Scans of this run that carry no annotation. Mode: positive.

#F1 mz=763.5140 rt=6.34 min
101.072(22.6)
184.073(100.0)
185.074(4.0)
760.525(3.0)
760.587(44.6)
761.583(27.7)

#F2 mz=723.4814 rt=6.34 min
495.265(6.5)
551.325(7.9)
552.334(3.2)
607.401(4.0)
608.394(6.0)
663.459(20.5)
664.455(7.2)
685.437(100.0)
686.443(34.7)
687.439(5.9)

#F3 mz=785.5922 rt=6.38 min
124.087(6.6)
125.084(6.5)
184.072(100.0)
185.077(10.6)
267.195(5.9)
312.938(6.1)
551.320(7.1)
599.488(9.8)
723.499(13.2)
724.502(11.2)
782.222(9.6)
782.571(41.9)
783.576(13.3)
783.854(7.1)

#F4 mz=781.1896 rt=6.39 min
115.084(9.6)
146.981(5.7)
184.074(36.6)
297.084(6.7)
371.099(8.9)
372.097(5.4)
429.085(7.7)
444.075(5.7)
503.683(5.8)
576.597(7.0)
577.528(9.3)
600.525(9.4)
723.494(15.6)
781.188(100.0)

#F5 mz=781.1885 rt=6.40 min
184.074(13.4)
223.062(5.4)
300.060(5.9)
343.020(3.0)
356.071(4.4)
357.070(4.0)
371.099(8.3)
372.103(12.4)
373.102(9.0)
430.106(3.3)
445.115(3.4)
447.113(5.1)
449.114(4.9)
781.189(100.0)

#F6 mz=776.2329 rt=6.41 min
223.063(39.1)
281.048(40.7)
297.091(25.2)
299.060(90.5)
355.072(100.0)
356.073(24.0)
359.026(41.0)
360.024(23.3)
371.102(85.2)
372.106(52.3)
429.087(65.6)
430.082(30.9)
431.091(24.6)
445.113(24.6)

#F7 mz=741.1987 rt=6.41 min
149.042(19.9)
184.080(19.0)
221.084(17.5)
225.046(19.3)
226.042(23.9)
281.048(45.1)
299.061(100.0)
300.057(16.3)
341.015(24.2)
359.033(31.0)
430.090(32.8)
431.081(21.5)
685.435(27.0)
738.577(15.3)

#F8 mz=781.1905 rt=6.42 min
146.981(5.7)
184.073(12.0)
355.067(8.1)
356.075(3.4)
359.064(3.6)
371.101(15.5)
372.104(15.3)
373.104(6.1)
445.111(6.1)
446.121(8.9)
577.521(4.8)
599.506(6.7)
723.501(4.5)
781.187(100.0)

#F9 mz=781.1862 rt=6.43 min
146.979(4.5)
184.075(25.3)
223.066(4.9)
286.015(4.4)
299.066(5.5)
355.072(5.7)
371.099(7.6)
372.099(10.9)
373.100(6.0)
429.093(4.4)
445.128(4.5)
505.090(4.5)
599.499(6.5)
781.192(100.0)

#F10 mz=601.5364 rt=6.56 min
166.970(53.0)
181.941(95.9)
255.041(55.1)
269.171(69.4)
284.272(53.0)
299.131(93.8)
307.860(65.3)
313.271(100.0)
357.768(67.3)
358.174(57.1)
469.172(57.1)
540.404(71.4)
543.967(81.6)
544.360(55.1)

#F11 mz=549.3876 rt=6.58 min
190.896(35.6)
216.928(30.8)
267.917(28.9)
281.301(40.4)
298.342(61.5)
314.775(42.3)
364.945(29.8)
384.969(36.5)
445.746(28.9)
465.691(28.9)
491.104(34.6)
516.831(34.6)
546.398(46.1)
549.391(100.0)

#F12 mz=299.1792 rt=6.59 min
91.981(41.8)
138.905(96.3)
139.077(56.3)
162.907(36.3)
187.001(56.3)
223.095(61.8)
252.878(54.5)
253.184(100.0)
257.108(80.0)
261.869(61.8)
275.876(50.9)

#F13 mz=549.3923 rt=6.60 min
187.897(32.7)
231.222(40.6)
255.884(36.6)
291.877(34.7)
296.250(39.6)
298.344(100.0)
311.308(36.6)
324.132(29.7)
329.169(47.6)
349.860(30.7)
420.293(39.6)
490.436(35.6)
513.375(29.7)
533.001(35.6)

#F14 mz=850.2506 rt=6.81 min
268.015(13.5)
268.222(10.8)
281.053(19.9)
297.079(16.0)
298.081(12.7)
299.058(31.2)
355.070(100.0)
356.060(20.7)
359.029(14.1)
371.100(79.8)
373.086(11.3)
429.097(24.6)
445.120(25.7)
687.024(12.7)

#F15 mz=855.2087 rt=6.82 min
208.032(10.1)
266.995(13.8)
299.059(18.7)
355.066(15.6)
356.072(18.3)
357.064(15.8)
371.098(17.3)
372.097(24.3)
373.101(34.8)
445.114(18.7)
560.507(10.7)
851.243(10.3)
852.259(15.8)
855.208(100.0)

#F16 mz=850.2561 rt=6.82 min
223.063(57.7)
224.061(31.2)
266.995(43.5)
281.047(37.1)
285.011(38.8)
286.994(25.3)
297.081(30.0)
299.062(71.8)
355.070(100.0)
359.023(25.9)
371.097(84.1)
429.093(60.0)
445.117(64.1)
447.134(25.9)

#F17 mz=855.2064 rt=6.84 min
223.063(11.7)
266.992(7.1)
341.205(7.1)
355.073(48.3)
356.073(17.2)
357.072(11.5)
359.023(8.5)
371.103(24.8)
375.073(11.5)
429.090(9.5)
434.091(7.7)
519.456(7.7)
750.516(7.3)
855.209(100.0)

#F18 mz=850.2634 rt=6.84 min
190.998(42.8)
223.063(73.5)
226.949(40.8)
272.967(39.8)
298.077(71.4)
299.059(52.1)
355.076(73.5)
356.073(100.0)
359.034(40.8)
371.101(63.3)
372.104(47.9)
373.101(42.8)
430.089(59.2)
788.500(47.9)

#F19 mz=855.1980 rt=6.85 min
206.896(14.2)
342.029(18.6)
355.060(17.8)
356.071(13.4)
358.797(13.8)
373.111(19.0)
429.949(14.6)
518.978(14.6)
521.147(13.4)
639.119(13.4)
686.999(16.6)
692.885(14.2)
825.240(15.0)
855.206(100.0)

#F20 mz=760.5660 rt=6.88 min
140.069(8.5)
184.073(100.0)
185.074(7.1)
213.018(7.3)
233.043(6.9)
256.830(9.2)
284.181(8.5)
371.121(7.3)
411.194(6.6)
610.820(8.8)
643.921(6.7)
647.975(8.3)
667.626(7.9)
758.570(10.5)

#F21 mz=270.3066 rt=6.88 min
156.972(86.8)
187.225(94.7)
268.282(100.0)

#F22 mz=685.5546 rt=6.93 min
82.943(44.9)
190.899(47.8)
224.031(46.4)
248.008(59.4)
256.821(68.1)
270.972(49.3)
317.207(52.2)
374.229(52.2)
378.969(47.8)
507.374(50.7)
545.065(46.4)
548.988(46.4)
597.682(52.2)
683.432(100.0)

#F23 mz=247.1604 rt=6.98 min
80.949(12.8)
124.086(100.0)
148.084(3.4)
165.113(4.1)

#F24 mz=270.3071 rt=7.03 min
190.000(100.0)
213.084(56.4)
224.055(56.4)
251.158(46.2)
254.245(71.8)

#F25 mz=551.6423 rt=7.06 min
82.945(9.6)
172.963(7.1)
174.950(7.3)
192.033(7.5)
244.914(7.1)
268.974(7.5)
289.934(7.5)
298.342(8.0)
299.331(9.2)
310.775(6.9)
327.018(9.8)
343.306(7.5)
549.498(6.9)
551.639(100.0)

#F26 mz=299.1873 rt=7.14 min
83.025(100.0)
210.125(82.8)
259.716(45.7)
283.159(88.6)

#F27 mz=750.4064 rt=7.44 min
191.151(13.7)
216.925(45.9)
226.952(14.8)
248.977(10.8)
265.082(10.3)
413.045(10.5)
447.148(26.8)
507.199(13.1)
546.837(13.4)
693.341(19.9)
696.349(10.3)
709.384(100.0)
710.379(44.4)
711.378(34.8)

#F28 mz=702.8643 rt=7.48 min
90.975(10.0)
158.962(34.5)
226.951(100.0)
239.945(11.5)
243.833(11.5)
291.898(17.3)
294.942(15.5)
362.924(19.4)
368.056(10.3)
430.915(57.6)
434.841(11.8)
448.805(10.0)
566.885(16.1)
633.535(11.5)

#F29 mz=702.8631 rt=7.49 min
132.983(10.2)
158.963(25.1)
226.952(100.0)
288.917(15.2)
362.925(55.3)
378.903(14.9)
385.211(10.6)
430.914(69.6)
463.889(10.6)
496.805(11.8)
498.893(16.1)
500.909(12.1)
566.890(10.9)
605.697(11.5)

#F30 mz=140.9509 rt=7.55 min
88.934(13.0)
89.942(9.7)
97.969(15.2)
110.957(8.3)
113.963(37.7)
114.941(10.2)
118.964(9.7)
125.977(14.7)
131.932(8.9)
131.951(19.4)
131.977(13.6)
138.939(8.6)
140.951(100.0)

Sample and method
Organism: Homo sapiens
Mass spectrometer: maXis
Preparation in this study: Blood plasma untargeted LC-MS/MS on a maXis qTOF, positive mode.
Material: blood plasma
Method: LC-MS/MS positive mode maXis
Treatment: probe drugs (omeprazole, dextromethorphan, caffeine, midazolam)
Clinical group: after antibiotics
Time: 240 min after dosing
Data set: INN - Drug Metabolism Blood
Tags: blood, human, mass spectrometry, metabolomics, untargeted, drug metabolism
